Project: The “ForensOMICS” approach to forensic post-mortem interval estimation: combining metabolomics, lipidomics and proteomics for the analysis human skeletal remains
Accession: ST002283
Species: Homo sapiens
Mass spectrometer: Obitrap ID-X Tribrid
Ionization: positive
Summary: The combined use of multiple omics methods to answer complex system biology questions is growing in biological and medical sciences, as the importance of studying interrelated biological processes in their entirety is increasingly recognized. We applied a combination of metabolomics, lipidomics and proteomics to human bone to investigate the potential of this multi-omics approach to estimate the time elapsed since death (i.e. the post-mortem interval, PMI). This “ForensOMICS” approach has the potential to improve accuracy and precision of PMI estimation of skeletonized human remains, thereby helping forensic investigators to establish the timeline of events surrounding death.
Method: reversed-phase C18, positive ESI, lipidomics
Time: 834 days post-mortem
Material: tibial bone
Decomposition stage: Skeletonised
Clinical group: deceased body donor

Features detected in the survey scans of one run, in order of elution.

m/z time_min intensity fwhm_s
505.4235 7.18 2.6e5 5
568.4936 7.19 5.6e5 5
737.6121 7.19 4.2e5 6
483.4412 7.19 3.4e5 5
637.5375 7.19 2.6e5 5
639.5675 7.19 2.5e5 6
556.5298 7.20 8.6e5 6
528.4988 7.20 6.0e5 6
909.6217 7.20 2.5e5 21
656.5826 7.20 2.4e5 5
615.5551 7.21 5.1e5 6
937.8033 7.23 3.7e5 5
624.5557 7.23 3.3e5 9
676.5657 7.24 3.8e5 4
664.5069 7.28 5.9e5 8
682.5965 7.28 2.8e5 10
834.2195 7.28 2.3e5 7
806.6729 7.28 6.0e5 6
550.4193 7.28 5.5e5 29
568.7348 7.28 3.9e5 35
598.0859 7.28 3.8e5 15
578.7475 7.28 3.2e5 5
497.3888 7.28 2.7e5 9
719.6246 7.28 2.6e5 6
870.6061 7.31 7.6e5 5
749.0383 7.31 5.9e5 5
719.6069 7.31 4.7e5 4
744.5845 7.31 4.5e5 9
576.4962 7.31 3.8e5 5
807.6763 7.31 3.4e5 5
853.5802 7.31 3.4e5 6
666.4665 7.31 3.1e5 5
789.6472 7.31 2.9e5 6
409.3724 7.31 2.8e5 5
536.4038 7.31 2.5e5 5
391.3427 7.31 2.4e5 29
593.5510 7.31 2.4e5 5
717.5557 7.31 2.4e5 9
808.6880 7.32 1.1e6 4
754.6194 7.32 7.0e5 4
726.5879 7.32 4.6e5 5
596.5253 7.32 3.6e5 5
583.4106 7.32 3.2e5 7
859.1035 7.32 2.9e5 4
1173.8453 7.32 2.7e5 4
780.6571 7.33 3.4e5 6
604.4946 7.34 6.8e5 5
626.4757 7.34 5.6e5 6
654.5306 7.34 5.3e5 6
763.6309 7.34 3.1e5 7
569.0696 7.34 2.7e5 4
649.5517 7.34 2.4e5 5
756.5981 7.34 2.3e5 5
734.5694 7.36 7.8e5 5
612.5197 7.38 6.3e5 5
575.4134 7.38 2.9e5 2
531.3876 7.38 2.8e5 6
641.7776 7.38 2.6e5 12
685.6397 7.38 2.5e5 5
890.6551 7.38 2.2e5 4
734.4900 7.39 5.8e5 5
539.7191 7.39 3.0e5 6
511.4018 7.39 2.6e5 7
550.5195 7.39 2.6e5 6
461.3643 7.39 2.4e5 3
443.3374 7.39 2.2e5 6
396.4207 7.42 3.4e5 3
753.5883 7.43 7.9e5 6
604.5818 7.43 7.0e5 6
610.5041 7.43 2.8e5 6
711.6550 7.43 2.4e5 9
808.5823 7.46 3.7e5 6
754.6193 7.47 1.0e6 5
731.5439 7.47 7.4e5 6
789.6113 7.47 4.0e5 11
676.5665 7.47 2.4e5 6
726.5880 7.47 1.0e6 5
579.4618 7.47 2.3e5 4
820.6883 7.48 8.0e5 6
624.5199 7.48 6.7e5 6
803.6620 7.48 4.5e5 5
636.4461 7.49 4.0e5 21
844.5869 7.49 3.3e5 6
902.6281 7.49 3.2e5 8
945.6517 7.49 3.1e5 24
1053.7694 7.49 3.0e5 8
777.5773 7.49 2.8e5 6
660.5167 7.49 2.7e5 10
601.5302 7.49 2.3e5 5
570.5971 7.50 1.0e6 5
822.5735 7.50 3.7e5 11
798.6006 7.50 2.8e5 5
712.5084 7.52 9.6e5 20
535.9021 7.52 9.1e5 9
464.3739 7.52 6.5e5 37
676.5159 7.52 5.6e5 5
658.4749 7.52 5.6e5 9
436.3638 7.52 5.2e5 25
480.3901 7.52 5.2e5 5
570.4205 7.52 4.9e5 61
593.0885 7.52 4.1e5 14
422.3487 7.52 3.7e5 25
583.7447 7.52 3.4e5 5
423.3882 7.52 3.3e5 14
651.4844 7.52 3.0e5 3
642.5157 7.52 2.7e5 14
695.5108 7.52 2.6e5 9
906.6985 7.52 2.5e5 18
619.4394 7.52 2.4e5 7
674.5012 7.52 2.4e5 19
520.3330 7.52 2.4e5 10
408.3690 7.53 9.4e5 27
783.6372 7.53 5.3e5 6
794.6726 7.53 5.1e5 5
497.4248 7.53 4.7e5 7
777.6464 7.54 3.3e5 5
762.5535 7.54 2.3e5 7
368.3319 7.55 6.5e5 5
594.9469 7.55 2.7e5 8
369.3353 7.55 2.7e5 4
514.3920 7.55 2.3e5 13
768.6348 7.56 4.0e5 5
586.4514 7.57 2.3e5 9
499.3148 7.58 6.6e5 6
721.6454 7.62 6.7e5 6
584.5402 7.62 3.0e5 5
469.8631 7.62 2.6e5 28
809.6530 7.64 5.8e5 10
716.5521 7.64 5.4e5 15
1072.3071 7.64 4.0e5 5
686.6295 7.64 3.7e5 5
946.1532 7.64 3.4e5 19
804.6052 7.64 3.2e5 27
1100.3375 7.64 2.7e5 3
519.7117 7.64 2.4e5 17
484.3815 7.64 2.3e5 10
968.1662 7.64 2.3e5 16
641.7777 7.64 2.2e5 6
510.4367 7.65 7.5e5 8
645.4977 7.65 7.2e5 18
689.5243 7.65 5.2e5 16
554.4627 7.65 4.9e5 5
1074.3059 7.65 4.5e5 4
922.6675 7.65 3.8e5 3
692.5220 7.65 3.2e5 5
598.4890 7.65 3.1e5 7
598.4188 7.65 2.9e5 8
835.6198 7.65 2.6e5 12
575.4130 7.65 2.3e5 15
832.6352 7.66 5.8e5 15
880.6147 7.66 4.5e5 11
815.0774 7.66 4.1e5 25
817.6434 7.66 4.0e5 10
702.5007 7.66 3.8e5 27
554.4263 7.66 3.4e5 20
616.4902 7.66 3.3e5 3
761.5466 7.66 2.9e5 3
709.6088 7.67 4.1e5 5
716.6765 7.67 2.7e5 3
1126.8301 7.67 2.4e5 16
677.6703 7.67 2.3e5 5
484.4120 7.67 2.3e5 5
688.6450 7.67 2.2e5 5
718.5361 7.68 4.2e5 8
744.5526 7.68 4.1e5 7
693.6001 7.68 3.1e5 4
730.6556 7.69 3.2e5 5
408.3327 7.70 3.1e5 27
745.6221 7.70 3.0e5 5
602.9445 7.71 2.6e5 17
864.8001 7.72 6.4e5 4
1184.8448 7.72 4.9e5 7
487.3612 7.72 3.4e5 4
735.0227 7.72 3.0e5 11
611.6080 7.72 2.8e5 4
536.5043 7.72 2.7e5 4
821.6067 7.72 2.6e5 9
1082.8037 7.72 2.5e5 34
1170.8559 7.72 2.2e5 8
1121.0885 7.73 1.0e6 4
610.6245 7.73 7.5e5 5
626.6193 7.73 6.9e5 6
502.4989 7.73 5.6e5 4
576.4754 7.73 4.7e5 5
779.0490 7.73 2.3e5 12
622.4721 7.74 4.8e5 4
519.3774 7.74 4.5e5 10
690.4602 7.74 3.0e5 5
509.6993 7.74 2.8e5 11
556.5299 7.74 2.4e5 6
749.5391 7.74 2.3e5 13
582.5570 7.75 6.2e5 8
612.4270 7.75 3.8e5 12
549.4514 7.76 9.7e5 4
668.6191 7.76 9.4e5 5
774.6003 7.76 5.9e5 9
452.3223 7.76 3.1e5 24
651.7902 7.76 2.9e5 20
622.5394 7.76 2.3e5 4
465.3943 7.77 4.4e5 5
